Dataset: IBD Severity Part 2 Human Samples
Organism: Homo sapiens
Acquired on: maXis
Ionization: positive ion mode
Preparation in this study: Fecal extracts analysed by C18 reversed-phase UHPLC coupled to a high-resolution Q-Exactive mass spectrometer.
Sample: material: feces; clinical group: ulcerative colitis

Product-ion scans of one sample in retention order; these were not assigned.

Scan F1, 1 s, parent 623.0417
540.0068 ... 100%
623.0324 ... 62%
477.9903 ... 42%
558.0170 ... 37%
393.9714 ... 22%
475.9945 ... 22%
455.9871 ... 20%
413.9778 ... 14%
415.9731 ... 13%
331.9540 ... 11%
541.0083 ... 11%
351.9604 ... 8%
457.9834 ... 7%
289.9433 ... 6%

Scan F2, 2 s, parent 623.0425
540.0057 ... 100%
477.9897 ... 31%
558.0182 ... 28%
475.9922 ... 23%
393.9718 ... 20%
455.9868 ... 19%
541.0128 ... 15%
415.9741 ... 13%
413.9789 ... 10%
331.9539 ... 8%
289.9435 ... 8%
351.9619 ... 7%
457.9832 ... 6%
353.9528 ... 5%

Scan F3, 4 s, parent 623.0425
540.0059 ... 100%
477.9888 ... 39%
558.0167 ... 30%
475.9950 ... 22%
393.9696 ... 20%
455.9864 ... 17%
413.9774 ... 15%
415.9720 ... 11%
541.0093 ... 11%
331.9537 ... 10%
351.9610 ... 7%
457.9857 ... 6%
353.9558 ... 6%
395.9672 ... 5%

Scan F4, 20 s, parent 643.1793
643.1700 ... 100%
182.0807 ... 34%
423.1119 ... 29%
165.0539 ... 16%
243.0467 ... 16%
463.1017 ... 12%
424.1156 ... 10%
203.0526 ... 10%
625.1625 ... 8%
136.0773 ... 8%
183.0839 ... 6%

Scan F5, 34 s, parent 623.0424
540.0056 ... 100%
477.9909 ... 35%
558.0153 ... 29%
455.9878 ... 14%
393.9708 ... 14%
475.9951 ... 14%
415.9703 ... 13%
541.0081 ... 12%
413.9788 ... 10%
331.9516 ... 9%
351.9583 ... 7%

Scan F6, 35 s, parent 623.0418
540.0070 ... 100%
477.9885 ... 40%
558.0152 ... 34%
475.9921 ... 20%
393.9726 ... 15%
455.9878 ... 15%
541.0076 ... 13%
415.9713 ... 10%
331.9545 ... 9%
413.9773 ... 8%
457.9819 ... 7%
351.9576 ... 6%
373.9646 ... 5%

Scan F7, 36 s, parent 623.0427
540.0063 ... 100%
477.9891 ... 39%
558.0192 ... 33%
475.9944 ... 23%
393.9701 ... 20%
455.9842 ... 18%
413.9764 ... 13%
415.9730 ... 12%
541.0093 ... 11%
331.9523 ... 10%
289.9431 ... 7%
351.9587 ... 7%
457.9829 ... 7%
353.9539 ... 5%

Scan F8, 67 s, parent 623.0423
623.0330 ... 100%
540.0073 ... 94%
477.9898 ... 39%
558.0191 ... 32%
393.9699 ... 19%
455.9863 ... 16%
475.9942 ... 16%
541.0067 ... 13%
413.9759 ... 13%
331.9565 ... 9%
415.9726 ... 8%
351.9591 ... 7%
125.9915 ... 5%
395.9673 ... 5%

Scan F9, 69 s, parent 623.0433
540.0059 ... 100%
558.0170 ... 39%
477.9903 ... 35%
475.9953 ... 20%
393.9713 ... 18%
455.9873 ... 16%
415.9739 ... 13%
541.0063 ... 12%
331.9526 ... 11%
351.9581 ... 10%
413.9731 ... 8%
395.9645 ... 6%
289.9425 ... 6%
353.9590 ... 5%

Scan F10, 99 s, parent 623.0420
540.0062 ... 100%
477.9893 ... 43%
558.0191 ... 36%
475.9929 ... 21%
393.9716 ... 19%
455.9877 ... 17%
413.9783 ... 14%
415.9738 ... 11%
541.0099 ... 10%
331.9535 ... 9%
351.9598 ... 6%
457.9842 ... 5%
289.9449 ... 5%
353.9578 ... 5%

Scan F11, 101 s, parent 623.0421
540.0072 ... 100%
477.9895 ... 35%
558.0159 ... 30%
475.9947 ... 22%
413.9774 ... 16%
393.9704 ... 15%
455.9887 ... 15%
541.0100 ... 14%
415.9744 ... 12%
331.9528 ... 11%
351.9600 ... 7%
478.9881 ... 6%
353.9578 ... 5%
291.9414 ... 5%

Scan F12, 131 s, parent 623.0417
540.0059 ... 100%
477.9879 ... 32%
558.0162 ... 28%
393.9704 ... 15%
475.9947 ... 15%
415.9718 ... 14%
455.9883 ... 13%
331.9507 ... 11%
413.9758 ... 9%
541.0039 ... 9%
289.9386 ... 6%
457.9850 ... 5%
559.0255 ... 5%
351.9580 ... 5%

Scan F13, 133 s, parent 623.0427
540.0055 ... 100%
477.9905 ... 33%
558.0167 ... 31%
475.9920 ... 19%
393.9721 ... 17%
455.9880 ... 14%
415.9720 ... 14%
541.0110 ... 13%
331.9530 ... 11%
413.9778 ... 10%
289.9430 ... 8%
457.9781 ... 6%
351.9590 ... 6%
416.9538 ... 5%

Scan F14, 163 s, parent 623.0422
540.0061 ... 100%
477.9903 ... 31%
558.0160 ... 23%
475.9911 ... 20%
393.9704 ... 17%
455.9908 ... 13%
415.9729 ... 12%
541.0062 ... 11%
413.9772 ... 8%
331.9525 ... 8%
457.9859 ... 7%
329.9523 ... 6%
559.0198 ... 5%
125.9911 ... 5%

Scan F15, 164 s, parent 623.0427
540.0046 ... 100%
477.9897 ... 38%
558.0165 ... 21%
413.9761 ... 16%
455.9882 ... 16%
475.9956 ... 15%
393.9712 ... 15%
541.0087 ... 10%
351.9590 ... 9%
415.9718 ... 9%
457.9849 ... 7%

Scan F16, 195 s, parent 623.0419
540.0063 ... 100%
477.9895 ... 32%
558.0170 ... 27%
393.9706 ... 17%
475.9935 ... 16%
415.9729 ... 13%
455.9902 ... 11%
413.9762 ... 11%
541.0034 ... 10%
351.9624 ... 7%
457.9818 ... 7%
478.9961 ... 7%
289.9383 ... 5%

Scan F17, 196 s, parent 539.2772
481.2589 ... 100%
537.2631 ... 72%
381.1189 ... 49%
482.2692 ... 48%
213.1237 ... 46%
411.1982 ... 46%
187.1096 ... 41%
246.1134 ... 40%
116.0720 ... 39%
301.1535 ... 38%
378.8904 ... 38%

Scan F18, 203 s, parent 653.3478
303.1277 ... 100%
622.0298 ... 70%
287.1386 ... 66%
136.0733 ... 65%
516.1533 ... 61%
529.1662 ... 56%

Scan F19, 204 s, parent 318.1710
197.0880 ... 100%
261.1219 ... 90%
300.1267 ... 90%
124.0738 ... 84%
258.1145 ... 84%
189.0413 ... 77%
111.0842 ... 76%
120.0436 ... 74%

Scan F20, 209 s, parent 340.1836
324.1263 ... 100%
182.0823 ... 90%
337.6709 ... 78%
124.0759 ... 66%
280.0946 ... 65%

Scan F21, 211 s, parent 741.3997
636.0674 ... 100%
622.0225 ... 94%
610.2115 ... 73%

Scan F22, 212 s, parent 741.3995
741.3898 ... 100%
129.1008 ... 5%
381.5348 ... 4%
229.1199 ... 4%

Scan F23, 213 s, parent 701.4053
86.0958 ... 100%
644.0137 ... 88%
234.1242 ... 74%
175.1198 ... 69%
622.0182 ... 64%
525.2408 ... 53%
182.0799 ... 52%
187.0875 ... 51%
665.2769 ... 50%
295.1657 ... 49%
480.5591 ... 49%
699.3920 ... 49%

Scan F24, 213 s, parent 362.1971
359.6845 ... 100%
125.0601 ... 73%
163.0383 ... 52%
206.9263 ... 52%
284.0208 ... 50%
275.2190 ... 49%
345.1424 ... 43%

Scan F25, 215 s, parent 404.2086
385.0582 ... 100%
383.1153 ... 94%
368.1937 ... 83%
339.0447 ... 82%
302.1302 ... 79%
402.0337 ... 78%
294.1307 ... 70%
378.6930 ... 70%

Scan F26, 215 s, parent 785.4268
459.2018 ... 100%
720.2574 ... 65%
180.1030 ... 58%
303.1706 ... 56%
627.3224 ... 54%
674.0267 ... 51%
383.1082 ... 49%
559.2230 ... 48%

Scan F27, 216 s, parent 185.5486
166.0191 ... 100%
136.0751 ... 51%
106.0649 ... 25%
137.0168 ... 22%
107.0725 ... 22%
122.0602 ... 20%
134.0471 ... 15%
108.0798 ... 14%
80.0486 ... 6%
165.0124 ... 6%
167.0220 ... 5%
168.0147 ... 4%
79.0417 ... 4%
138.0225 ... 4%

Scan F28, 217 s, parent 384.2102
382.1993 ... 100%
144.0784 ... 66%
214.9159 ... 61%
70.0660 ... 57%
120.0799 ... 57%
331.2180 ... 54%
85.0865 ... 52%
126.1289 ... 52%
89.0581 ... 49%
352.1588 ... 48%

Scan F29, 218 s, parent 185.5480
166.0188 ... 100%
136.0757 ... 56%
106.0643 ... 20%
107.0726 ... 20%
134.0470 ... 16%
108.0800 ... 15%
137.0164 ... 14%
122.0573 ... 13%
167.0220 ... 11%
138.0221 ... 9%
108.0437 ... 6%
93.0565 ... 5%
139.0141 ... 5%
165.0116 ... 4%

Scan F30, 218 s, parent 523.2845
520.2642 ... 100%
520.7634 ... 45%
378.1821 ... 36%
399.1735 ... 31%
521.3036 ... 30%
235.1428 ... 27%
521.2585 ... 27%
431.9686 ... 26%
398.0920 ... 25%
84.0806 ... 24%
375.6775 ... 24%
356.1910 ... 23%
382.0853 ... 23%
407.2332 ... 22%

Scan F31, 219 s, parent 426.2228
424.2071 ... 100%
166.0860 ... 65%
271.1251 ... 61%
342.0760 ... 45%
322.1267 ... 45%
423.7077 ... 44%
306.0522 ... 41%
124.0789 ... 40%
411.1837 ... 37%

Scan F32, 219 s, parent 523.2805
520.2635 ... 100%
520.7657 ... 88%
180.1015 ... 75%
521.2690 ... 52%
90.9752 ... 48%
497.1322 ... 47%
461.2464 ... 46%
396.1380 ... 45%
388.2058 ... 44%
521.1470 ... 44%
390.0347 ... 42%
433.1753 ... 40%

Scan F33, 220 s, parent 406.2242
403.7116 ... 100%
301.1594 ... 43%
344.1764 ... 40%
388.1939 ... 35%
376.7054 ... 32%
259.0973 ... 29%
261.1481 ... 29%
222.1035 ... 28%
404.1774 ... 28%
393.0946 ... 28%
240.1173 ... 27%
382.2004 ... 26%
268.9691 ... 25%

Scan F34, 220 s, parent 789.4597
474.1802 ... 100%
209.0947 ... 99%
304.1771 ... 93%
622.0281 ... 91%
638.6810 ... 84%

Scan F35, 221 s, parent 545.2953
542.7855 ... 100%
542.2794 ... 87%
543.2402 ... 52%
487.1377 ... 48%
543.2805 ... 44%
305.1602 ... 44%
327.1945 ... 43%
369.1635 ... 43%
303.1626 ... 38%
177.1127 ... 36%
469.2010 ... 36%
415.1057 ... 35%

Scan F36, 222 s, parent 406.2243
279.1331 ... 100%
344.2283 ... 77%
133.0879 ... 69%

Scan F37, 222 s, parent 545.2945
542.7780 ... 100%
542.2758 ... 73%
543.2774 ... 58%
542.2347 ... 24%
397.2357 ... 21%
543.2191 ... 20%
182.0834 ... 20%
504.6895 ... 19%
518.2497 ... 18%
421.0728 ... 17%
271.7229 ... 16%
177.1096 ... 16%
415.7979 ... 16%
430.1948 ... 16%

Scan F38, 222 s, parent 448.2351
445.7184 ... 100%
86.0983 ... 49%
344.0033 ... 45%
446.1563 ... 45%
446.2130 ... 42%
405.2565 ... 41%

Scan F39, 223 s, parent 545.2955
545.2874 ... 100%
542.2728 ... 10%
542.7759 ... 10%
543.2766 ... 9%
133.0866 ... 8%
331.0911 ... 6%
534.7974 ... 5%
221.1387 ... 4%
177.1151 ... 4%
90.0658 ... 4%
384.1849 ... 4%

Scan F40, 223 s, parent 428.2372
301.1183 ... 100%
425.7262 ... 72%
425.2174 ... 60%
426.2198 ... 43%
403.7089 ... 38%
303.1479 ... 31%
375.9006 ... 26%
193.0997 ... 25%
177.1116 ... 24%

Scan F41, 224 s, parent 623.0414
623.0320 ... 100%
540.0057 ... 81%
558.0183 ... 29%
477.9899 ... 28%
393.9701 ... 15%
475.9945 ... 15%
455.9865 ... 15%
413.9775 ... 11%
415.9715 ... 10%
289.9427 ... 7%
351.9614 ... 6%
331.9551 ... 6%
541.0107 ... 6%
353.9513 ... 6%

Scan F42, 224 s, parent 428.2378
426.2261 ... 100%
425.7284 ... 98%
301.1144 ... 70%
425.2166 ... 60%
426.1479 ... 50%
177.1138 ... 46%
278.1025 ... 32%
303.2097 ... 32%
346.1411 ... 32%

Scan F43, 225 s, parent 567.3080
564.2870 ... 100%
564.7896 ... 86%
565.2892 ... 39%
305.1525 ... 30%
260.1126 ... 20%
480.8017 ... 20%
565.2299 ... 20%
487.0501 ... 18%
188.1242 ... 17%
188.1031 ... 16%

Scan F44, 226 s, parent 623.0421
540.0059 ... 100%
477.9897 ... 32%
558.0164 ... 31%
455.9865 ... 21%
393.9703 ... 18%
475.9956 ... 14%
415.9708 ... 14%
541.0099 ... 12%
413.9799 ... 11%
331.9556 ... 6%
351.9606 ... 6%
478.9888 ... 5%
559.0216 ... 5%
373.9592 ... 5%

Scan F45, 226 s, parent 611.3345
608.3140 ... 100%
609.3183 ... 68%
522.8199 ... 23%
600.3337 ... 20%
609.2496 ... 17%
489.2904 ... 16%
349.2047 ... 16%
588.7827 ... 16%
305.1519 ... 15%
536.9039 ... 15%
583.1454 ... 15%
556.5630 ... 14%
203.0897 ... 14%
589.1630 ... 13%

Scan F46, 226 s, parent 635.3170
343.1653 ... 100%
344.1668 ... 22%
635.3088 ... 17%
466.2350 ... 11%
467.2430 ... 6%
510.2259 ... 5%
511.2323 ... 5%
633.3318 ... 3%
469.2520 ... 2%
512.2587 ... 2%

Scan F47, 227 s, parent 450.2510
447.2372 ... 100%
447.7399 ... 90%
448.2395 ... 53%
448.0876 ... 45%
448.1830 ... 39%
166.0896 ... 36%
89.0582 ... 35%
144.0779 ... 32%
447.0837 ... 32%
133.0861 ... 31%
124.0762 ... 29%
236.0375 ... 27%
169.0797 ... 24%
370.8816 ... 24%

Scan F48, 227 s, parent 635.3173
343.1664 ... 100%
344.1685 ... 20%
635.3109 ... 16%
510.2195 ... 7%
633.3364 ... 7%
511.2300 ... 6%
467.2397 ... 5%
466.2279 ... 3%
512.2280 ... 2%

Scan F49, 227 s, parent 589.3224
586.8030 ... 100%
586.3021 ... 69%
133.0836 ... 47%
587.3131 ... 42%
587.1876 ... 26%
578.3245 ... 19%
89.0581 ... 18%
261.1344 ... 18%
573.2341 ... 17%
132.1020 ... 17%
177.1220 ... 17%
155.0659 ... 15%
587.2468 ... 15%
578.8005 ... 15%

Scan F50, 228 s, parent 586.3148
303.1783 ... 100%
133.0853 ... 78%
89.0589 ... 76%
583.8157 ... 57%
583.3060 ... 57%
565.5865 ... 50%
558.0158 ... 49%
415.6862 ... 47%
256.1230 ... 45%
464.1873 ... 43%
579.6735 ... 43%
583.3666 ... 43%
513.1116 ... 42%
441.1642 ... 41%

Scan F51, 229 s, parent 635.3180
343.1656 ... 100%
633.3385 ... 20%
344.1679 ... 15%
510.2256 ... 10%
511.2340 ... 7%
466.2375 ... 5%
467.2339 ... 4%
512.2285 ... 3%
345.1634 ... 2%

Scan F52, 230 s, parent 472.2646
469.7521 ... 100%
469.2482 ... 86%
345.1734 ... 80%
344.1707 ... 43%
470.2405 ... 41%
346.1720 ... 36%
177.1125 ... 28%
470.1782 ... 23%
89.0595 ... 22%
470.3089 ... 17%
180.1019 ... 16%
84.0808 ... 16%
144.0768 ... 15%
166.0842 ... 15%

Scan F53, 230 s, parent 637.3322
344.1737 ... 100%
343.1641 ... 89%
637.3248 ... 33%
633.8463 ... 27%
469.2555 ... 21%
634.3387 ... 19%
512.2403 ... 19%
345.1795 ... 17%
470.2638 ... 8%
634.8348 ... 7%
344.1280 ... 6%
345.1403 ... 5%
635.2999 ... 4%
510.2216 ... 4%

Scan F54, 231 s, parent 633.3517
630.3290 ... 100%
343.1680 ... 84%
630.8300 ... 59%
133.0872 ... 34%
631.3325 ... 26%
177.1101 ... 22%
344.1781 ... 22%
89.0616 ... 21%
469.2616 ... 20%
511.2210 ... 18%
305.1561 ... 15%
87.0428 ... 15%
331.1760 ... 13%
558.9550 ... 13%

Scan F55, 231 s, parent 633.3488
630.3235 ... 100%
630.8293 ... 60%
631.3365 ... 43%
133.0826 ... 34%
343.1757 ... 33%
177.1116 ... 16%
631.8290 ... 15%
469.2738 ... 14%
137.0591 ... 13%
619.8041 ... 10%
391.7099 ... 10%
617.3120 ... 10%
274.1398 ... 10%
353.1488 ... 10%

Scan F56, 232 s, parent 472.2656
469.2468 ... 100%
156.0750 ... 79%
345.1712 ... 62%
447.1022 ... 40%
469.7484 ... 33%
470.2464 ... 31%
469.3152 ... 29%
110.0699 ... 27%
435.1097 ... 25%
429.0839 ... 24%
423.4633 ... 23%
344.1643 ... 22%
144.0761 ... 22%
180.1049 ... 21%

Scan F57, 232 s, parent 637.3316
633.8405 ... 100%
344.1736 ... 49%
634.3426 ... 41%
343.1681 ... 29%
637.3259 ... 18%
311.1384 ... 11%
634.8362 ... 9%
512.2384 ... 8%
602.0281 ... 7%
619.2655 ... 7%
345.1787 ... 6%
376.1921 ... 6%
469.2631 ... 6%
633.3273 ... 5%

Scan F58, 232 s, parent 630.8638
133.0864 ... 100%
159.0815 ... 90%
486.1992 ... 85%
393.1972 ... 83%
311.0779 ... 80%

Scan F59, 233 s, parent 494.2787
491.7633 ... 100%
491.2634 ... 80%
471.1291 ... 51%
368.1661 ... 40%
166.0880 ... 40%
333.0638 ... 40%
492.2597 ... 38%
124.0791 ... 30%
492.3199 ... 28%
306.1320 ... 26%
177.1127 ... 26%
366.1494 ... 21%
477.1574 ... 21%
308.1130 ... 21%

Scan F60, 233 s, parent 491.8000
368.1683 ... 100%
471.1324 ... 76%
288.9254 ... 65%
89.0579 ... 64%
188.1006 ... 63%
351.1383 ... 63%
489.3134 ... 61%
425.1638 ... 58%
210.1113 ... 54%
166.0848 ... 54%
112.0755 ... 49%
355.0494 ... 40%
445.1275 ... 40%
477.2892 ... 40%

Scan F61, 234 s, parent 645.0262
333.0627 ... 100%
133.0841 ... 18%
349.1864 ... 13%
334.0624 ... 12%
403.1886 ... 10%
335.0591 ... 10%
641.3653 ... 9%
177.1108 ... 9%
549.1271 ... 9%
549.2900 ... 8%
199.0961 ... 8%
89.0582 ... 8%
115.0885 ... 8%
261.1324 ... 8%

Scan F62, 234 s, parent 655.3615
652.3408 ... 100%
133.0860 ... 44%
177.1123 ... 32%
89.0595 ... 30%
652.8579 ... 28%
653.3374 ... 22%
341.1499 ... 21%
652.2495 ... 18%
653.2627 ... 18%
317.0972 ... 17%
180.0985 ... 16%
494.2700 ... 15%
456.9412 ... 14%

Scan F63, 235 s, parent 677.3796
674.3558 ... 100%
674.8630 ... 58%
177.1119 ... 53%
133.0848 ... 47%
675.3519 ... 31%
622.0201 ... 24%
303.1676 ... 21%
675.3018 ... 21%
675.1894 ... 21%
195.1202 ... 19%
394.2115 ... 19%
572.6443 ... 18%
221.1398 ... 17%
459.2850 ... 17%

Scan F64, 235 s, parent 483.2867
349.1391 ... 100%
345.1458 ... 50%
168.0714 ... 34%
350.1467 ... 31%
156.0769 ... 30%
466.2910 ... 25%
182.0863 ... 15%
385.0457 ... 13%
438.2999 ... 12%
481.3004 ... 11%
138.0897 ... 10%
194.1259 ... 10%
304.1183 ... 10%
180.0970 ... 10%

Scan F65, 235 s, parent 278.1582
231.0796 ... 100%
232.0881 ... 83%
207.0819 ... 55%
229.0973 ... 38%
215.0842 ... 28%
228.0893 ... 25%
204.0924 ... 24%
70.0642 ... 24%
202.0760 ... 24%
247.1100 ... 17%
178.0772 ... 17%
191.0872 ... 15%
193.1028 ... 14%
217.0986 ... 13%

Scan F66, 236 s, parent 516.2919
513.7717 ... 100%
144.0761 ... 60%
180.1012 ... 55%
133.0852 ... 51%
513.2823 ... 50%
340.0603 ... 35%
212.1441 ... 30%
514.2678 ... 28%
303.1683 ... 28%
514.1726 ... 25%
281.0335 ... 23%
390.1650 ... 23%
403.0642 ... 23%
177.1111 ... 22%

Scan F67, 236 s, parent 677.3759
674.3574 ... 100%
674.8599 ... 91%
675.3596 ... 45%
675.2664 ... 29%
133.0870 ... 28%
89.0579 ... 21%
177.1088 ... 19%
393.2148 ... 16%
622.0366 ... 14%
634.0807 ... 13%
137.0614 ... 13%
303.1653 ... 13%
599.1951 ... 13%
506.1806 ... 12%

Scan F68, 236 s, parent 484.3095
484.3041 ... 100%
156.0764 ... 64%
110.0703 ... 41%
438.3006 ... 19%
439.3003 ... 11%
345.1428 ... 10%
83.0600 ... 10%
168.0646 ... 9%
211.1348 ... 8%
138.0902 ... 7%
171.1066 ... 6%
420.2881 ... 6%
121.0998 ... 6%
289.1168 ... 6%

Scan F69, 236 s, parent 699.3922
644.0086 ... 100%
696.8731 ... 61%
89.0590 ... 45%
697.3742 ... 43%
156.0742 ... 33%
696.3716 ... 32%
166.0822 ... 25%
283.1841 ... 25%
133.0886 ... 22%
683.2751 ... 22%
697.8813 ... 22%

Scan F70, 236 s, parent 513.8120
511.1855 ... 100%
89.0601 ... 96%
303.1686 ... 96%
411.0360 ... 93%
417.3160 ... 85%
107.0856 ... 81%

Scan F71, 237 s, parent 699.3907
696.8726 ... 100%
133.0866 ... 83%
696.3688 ... 75%
644.0138 ... 42%
89.0596 ... 37%
696.2543 ... 26%
697.3847 ... 21%
457.2662 ... 20%
689.3822 ... 17%
697.8499 ... 16%
393.2031 ... 16%
87.0432 ... 16%
287.1492 ... 15%
513.1235 ... 15%

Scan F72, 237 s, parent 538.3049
535.2908 ... 100%
180.0997 ... 31%
210.1162 ... 29%
535.7903 ... 26%
166.0884 ... 23%
133.0868 ... 17%
536.2922 ... 17%
536.2114 ... 16%
144.0793 ... 16%
518.2931 ... 13%
500.6093 ... 13%
508.4755 ... 13%
163.0458 ... 12%
199.0854 ... 12%

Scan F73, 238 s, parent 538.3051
535.2899 ... 100%
535.7889 ... 29%
166.0862 ... 27%
536.2814 ... 25%
394.2088 ... 22%
536.2404 ... 22%
133.0882 ... 21%
149.1336 ... 21%
138.0584 ... 20%
144.0733 ... 20%
118.9904 ... 19%
526.9019 ... 17%
415.1357 ... 15%
221.1432 ... 14%

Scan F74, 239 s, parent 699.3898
696.3732 ... 100%
644.0129 ... 83%
133.0865 ... 81%
696.8745 ... 62%
177.1116 ... 41%
155.0699 ... 29%
371.2265 ... 28%
303.1681 ... 26%
696.2247 ... 25%
428.7914 ... 24%
605.2850 ... 23%
697.3376 ... 22%
477.2160 ... 21%
550.1225 ... 21%

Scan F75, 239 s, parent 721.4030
718.3828 ... 100%
133.0844 ... 52%
177.1138 ... 51%
718.8802 ... 33%
89.0595 ... 28%
719.3889 ... 27%
686.2252 ... 19%
375.1585 ... 18%
84.0809 ... 17%
611.8276 ... 17%
472.2049 ... 17%
660.2007 ... 16%
675.6147 ... 16%
331.1913 ... 15%

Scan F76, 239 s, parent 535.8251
133.0838 ... 100%
177.1126 ... 57%
180.1005 ... 45%
534.2446 ... 33%
89.0578 ... 32%
486.8586 ... 32%
383.7771 ... 30%
411.1370 ... 28%
312.1206 ... 25%
73.0277 ... 23%
482.8498 ... 22%
210.1099 ... 22%
147.1072 ... 22%
191.0957 ... 22%

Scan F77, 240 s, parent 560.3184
557.3026 ... 100%
133.0841 ... 91%
557.8187 ... 71%
89.0604 ... 55%
180.1018 ... 52%
188.1038 ... 48%
515.1865 ... 41%
558.2998 ... 41%
144.0746 ... 29%
177.1129 ... 28%
416.1915 ... 25%
491.2225 ... 25%
87.0433 ... 24%
173.0825 ... 24%

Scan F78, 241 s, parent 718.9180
133.0860 ... 100%
338.1915 ... 52%
331.1739 ... 51%
409.2528 ... 50%
717.2659 ... 49%
303.1722 ... 43%
287.1508 ... 42%
702.6738 ... 41%
537.7266 ... 38%

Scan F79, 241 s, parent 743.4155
743.4050 ... 100%
740.3992 ... 22%
741.4000 ... 14%
740.8903 ... 14%
393.2180 ... 8%
740.2640 ... 7%
740.3206 ... 7%
733.4189 ... 7%
89.0569 ... 7%
664.0381 ... 6%
371.2366 ... 6%
679.4264 ... 6%
741.2948 ... 5%
133.0845 ... 5%

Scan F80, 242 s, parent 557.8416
89.0593 ... 100%
133.0858 ... 92%
124.0780 ... 41%
221.1390 ... 41%
487.1793 ... 32%
155.0997 ... 32%
102.0673 ... 25%
177.1183 ... 24%
166.0915 ... 20%
444.2115 ... 19%
265.1726 ... 18%
516.9275 ... 18%
462.0764 ... 17%
446.2341 ... 17%

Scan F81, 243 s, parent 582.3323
579.3149 ... 100%
188.1001 ... 70%
89.0584 ... 68%
144.0760 ... 62%
579.8126 ... 57%
166.0878 ... 45%
580.2968 ... 43%
177.1110 ... 38%
133.0835 ... 32%
210.1188 ... 32%
580.3344 ... 29%
500.2277 ... 26%
342.1422 ... 25%
276.0597 ... 25%

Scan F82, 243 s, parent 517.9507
515.9382 ... 100%
398.3397 ... 55%
271.1441 ... 31%
516.2752 ... 26%
180.0999 ... 21%
516.3636 ... 21%
392.1393 ... 21%
445.1644 ... 20%
499.6949 ... 20%
133.0864 ... 19%
516.1942 ... 19%
86.0960 ... 19%
155.0007 ... 17%
208.0202 ... 16%

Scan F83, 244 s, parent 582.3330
133.0855 ... 100%
89.0599 ... 63%
124.0793 ... 43%
177.1134 ... 26%
102.0670 ... 24%
155.0996 ... 21%
199.1229 ... 19%
580.3110 ... 16%
221.1381 ... 15%
134.0909 ... 14%
579.8132 ... 14%
533.6312 ... 13%
579.3102 ... 13%
146.0909 ... 12%

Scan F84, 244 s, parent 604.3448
601.3266 ... 100%
133.0852 ... 78%
144.0753 ... 55%
166.0907 ... 48%
587.2808 ... 34%
601.8278 ... 30%
177.1104 ... 30%
210.1129 ... 27%
602.7923 ... 22%
588.2862 ... 19%
89.0587 ... 17%
464.2185 ... 17%
480.1331 ... 17%
602.3116 ... 16%

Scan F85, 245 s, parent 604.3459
144.0774 ... 100%
133.0836 ... 89%
601.3284 ... 84%
166.0900 ... 73%
89.0585 ... 67%
177.1108 ... 65%
587.2806 ... 45%
602.8260 ... 44%
602.3359 ... 43%
601.8350 ... 38%
131.0684 ... 35%
482.2280 ... 32%
598.4130 ... 30%
480.2086 ... 27%

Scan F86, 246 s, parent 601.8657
133.0849 ... 100%
177.1129 ... 32%
576.6323 ... 30%
89.0577 ... 19%
303.1636 ... 19%
147.0653 ... 16%
600.1965 ... 16%
155.0968 ... 15%
600.1422 ... 14%
599.3212 ... 14%
200.1426 ... 13%

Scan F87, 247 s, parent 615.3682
613.3013 ... 100%
133.0850 ... 56%
144.0749 ... 34%
89.0592 ... 28%
188.1040 ... 27%
177.1116 ... 27%
166.0890 ... 24%
490.2297 ... 18%
210.1131 ... 15%
365.1509 ... 14%
221.1372 ... 12%
232.1359 ... 10%
178.1124 ... 7%
491.2448 ... 7%

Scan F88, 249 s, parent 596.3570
344.1721 ... 100%
343.1649 ... 43%
345.1766 ... 39%
470.2638 ... 32%
593.3318 ... 21%
469.2555 ... 17%
468.2500 ... 16%
594.3353 ... 9%
471.2682 ... 7%
346.1803 ... 6%
596.3524 ... 5%
285.1595 ... 2%

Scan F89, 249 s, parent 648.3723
166.0892 ... 100%
133.0856 ... 79%
177.1124 ... 79%
188.1039 ... 72%
645.3552 ... 64%
645.0179 ... 55%
144.0763 ... 47%
646.8489 ... 46%
599.1631 ... 45%
600.0070 ... 37%
554.0460 ... 35%
645.3975 ... 35%
618.2555 ... 34%
639.1321 ... 31%

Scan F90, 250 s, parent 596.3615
344.1758 ... 100%
470.2692 ... 91%
345.1821 ... 66%
343.1682 ... 40%
471.2752 ... 24%
593.3372 ... 22%
468.2531 ... 18%
469.2599 ... 16%
596.3589 ... 14%
346.1864 ... 10%
594.3403 ... 10%
472.2723 ... 4%
126.0935 ... 2%
271.1445 ... 2%

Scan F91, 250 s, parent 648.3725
648.3667 ... 100%
133.0865 ... 18%
177.1121 ... 15%
144.0779 ... 10%
645.0149 ... 10%
89.0596 ... 9%
155.1004 ... 7%
254.1476 ... 6%
646.3854 ... 5%
309.1953 ... 4%
646.2689 ... 4%
646.3421 ... 4%
623.0493 ... 4%
124.0792 ... 4%
